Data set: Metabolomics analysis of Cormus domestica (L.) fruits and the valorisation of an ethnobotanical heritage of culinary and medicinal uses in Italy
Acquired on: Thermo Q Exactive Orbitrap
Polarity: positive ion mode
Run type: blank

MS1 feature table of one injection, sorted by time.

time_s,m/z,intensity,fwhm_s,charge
28,140.940,2.9e5,25,-
28,127.072,1.6e6,2,-
29,365.105,3.9e5,1,-
29,136.062,2.0e6,2,-
29,222.112,9.9e5,3,-
29,152.056,9.8e5,1,-
29,154.044,9.5e5,2,-
29,224.128,7.8e5,2,-
29,145.049,7.1e5,223,-
29,144.102,6.6e5,2,-
29,88.112,1.5e6,2,-
29,210.112,8.3e5,2,-
29,139.050,7.7e5,2,-
29,108.081,7.5e5,2,-
29,138.091,7.4e5,2,-
29,166.086,5.9e5,2,-
29,128.070,5.6e5,197,-
29,86.096,5.3e5,2,-
29,170.117,4.5e5,3,-
29,168.102,4.3e5,2,-
29,133.061,3.9e5,3,-
29,130.122,3.4e5,2,-
29,146.117,3.4e5,4,-
29,154.122,3.0e5,2,-
29,121.039,2.9e5,1,-
29,160.133,2.8e5,2,-
30,136.112,1.9e6,3,-
30,210.149,7.9e5,2,-
30,196.133,4.4e5,2,-
30,157.097,3.3e5,257,-
30,154.086,3.2e5,5,-
30,184.133,2.9e5,3,-
30,151.096,1.2e6,261,-
30,161.981,8.9e5,364,-
30,166.122,6.8e5,3,-
30,146.154,6.2e5,4,-
30,136.075,5.1e5,122,-
30,152.107,4.8e5,3,-
30,155.070,4.7e5,228,-
30,180.102,4.5e5,3,-
30,155.081,3.6e5,294,-
30,240.180,3.5e5,7,-
30,231.084,2.8e5,2,-
30,186.149,2.8e5,4,-
30,119.987,2.8e5,5,-
30,107.070,2.5e6,4,-
30,113.060,1.3e6,276,-
30,89.060,1.2e6,5,-
30,138.055,8.1e5,303,-
30,131.070,5.7e5,256,-
30,196.154,4.4e5,147,-
30,156.138,4.3e5,3,-
30,169.097,3.4e5,383,-
31,152.128,7.2e5,4,-
31,127.979,1.4e6,8,-
31,208.133,8.5e5,3,-
31,181.028,7.2e5,5,-
31,205.987,7.2e5,6,-
31,191.022,6.3e5,3,-
31,151.045,3.3e5,5,-
31,184.989,3.2e5,45,-
31,132.983,3.1e5,11,-
31,160.005,2.8e5,2,-
31,133.034,2.4e6,6,1
31,136.989,2.1e6,5,-
31,172.032,9.6e5,8,-
31,176.974,7.5e5,6,-
31,126.981,7.0e5,4,-
31,151.005,6.6e5,4,-
31,158.012,6.1e5,5,-
31,154.955,4.3e5,5,-
31,175.988,3.9e5,18,-
32,175.025,7.2e5,10,-
32,174.032,3.8e5,8,-
33,158.017,5.6e5,173,-
34,160.013,4.3e5,159,-
35,157.018,6.3e5,157,-
35,152.047,1.2e6,207,-
35,182.029,1.8e6,11,-
35,148.976,1.1e6,4,-
35,168.013,3.5e5,11,-
35,170.973,3.5e5,39,-
38,148.976,1.3e6,2,-
38,153.054,1.0e6,1,-
38,195.966,3.4e5,124,-
39,148.976,1.4e6,12,-
40,153.054,1.1e6,2,-
40,139.039,9.6e5,45,-
40,300.298,2.8e5,105,-
40,136.953,1.0e6,119,-
40,185.012,3.8e5,22,-
41,120.981,2.5e6,14,-
41,191.971,2.1e6,9,-
41,177.992,2.0e6,6,-
41,186.012,3.6e5,22,-
41,146.974,2.9e5,7,-
42,155.974,3.4e5,7,-
42,135.023,2.9e5,8,-
42,163.018,7.9e5,6,-
42,75.044,6.9e5,8,-
42,186.992,6.6e5,6,-
42,168.997,4.7e5,7,-
43,201.023,9.0e5,6,-
44,153.054,9.8e5,5,-
44,327.337,3.5e5,71,-
44,240.180,2.9e5,53,-
46,154.044,4.2e5,193,-
49,153.054,9.7e5,8,-
50,120.981,2.3e6,7,-
54,168.013,3.0e5,112,-
55,436.342,5.9e5,165,1
56,120.981,2.4e6,5,-
56,105.003,8.6e5,129,-
61,153.054,1.1e6,9,-
61,299.258,7.8e5,110,-
61,151.075,5.6e5,360,-
61,181.049,4.3e5,47,-
64,124.097,6.3e5,192,-
65,120.981,2.5e6,10,-
69,101.060,1.6e6,314,-
69,153.054,1.1e6,17,-
69,111.044,1.0e6,321,-
70,87.044,1.2e6,195,-
70,149.060,3.0e5,209,-
72,120.981,2.5e6,4,-
80,153.054,9.4e5,3,-
84,153.054,9.2e5,4,-
86,120.981,2.5e6,11,-
86,153.054,1.1e6,2,-
87,135.945,3.1e5,118,-
90,153.054,9.7e5,4,-
92,148.039,7.9e5,180,-
92,284.266,6.3e5,162,-
93,120.981,2.4e6,3,-
93,263.237,3.0e5,42,-
96,291.195,1.6e6,606,-
96,123.044,1.2e6,262,-
96,139.039,1.2e6,91,-
96,153.054,1.1e6,7,-
96,137.060,1.0e6,314,-
96,164.034,6.5e5,100,-
96,239.237,5.4e5,162,-
96,163.050,3.9e5,168,-
96,183.138,3.1e5,273,-
96,149.132,2.8e5,75,-
96,193.086,2.8e5,10,-
96,167.055,2.7e5,83,-
97,130.982,4.7e5,117,-
98,159.138,2.8e5,133,-
98,256.235,6.9e5,185,-
99,153.054,1.0e6,5,-
100,148.976,1.4e6,55,-
100,120.981,2.5e6,15,-
107,81.070,6.1e5,256,-
107,153.054,9.9e5,6,-
107,86.993,3.2e5,133,-
112,153.054,1.0e6,5,-
113,120.981,2.6e6,5,-
114,148.976,1.4e6,77,-
118,120.981,2.6e6,75,-
118,153.054,1.0e6,5,-
119,170.997,3.3e5,128,-
124,153.054,9.5e5,2,-
126,227.938,3.0e5,135,-
129,153.054,1.0e6,4,-
133,153.054,8.9e5,3,-
138,187.097,3.0e5,175,-
138,153.054,1.0e6,3,-
140,153.054,8.5e5,3,-
149,136.075,4.4e5,8,-
154,194.117,1.6e6,234,-
155,153.054,1.1e6,13,-
155,319.079,3.0e5,39,-
157,136.075,4.2e5,3,-
161,178.122,1.1e6,162,-
162,136.075,3.7e5,2,-
170,139.039,8.5e5,20,-
172,153.054,9.4e5,116,-
173,123.100,4.7e5,47,-
177,146.154,4.2e5,48,-
178,152.128,3.6e5,173,-
182,125.986,1.2e6,142,-
182,173.977,2.3e6,2,-
182,141.951,2.2e6,2,-
182,159.961,1.9e6,2,-
182,169.960,1.5e6,3,-
182,180.979,1.5e6,1,-
182,166.964,1.2e6,1,-
182,186.981,1.1e6,5,-
182,181.002,7.0e5,3,-
182,182.985,6.8e5,3,-
182,188.955,3.5e5,4,-
183,319.079,2.9e5,22,-
183,116.972,2.6e6,2,-
183,293.877,2.1e6,2,-
183,295.874,2.0e6,2,-
183,127.034,1.9e6,1,-
183,105.954,1.7e6,2,-
183,131.961,1.5e6,2,-
183,145.954,1.5e6,3,-
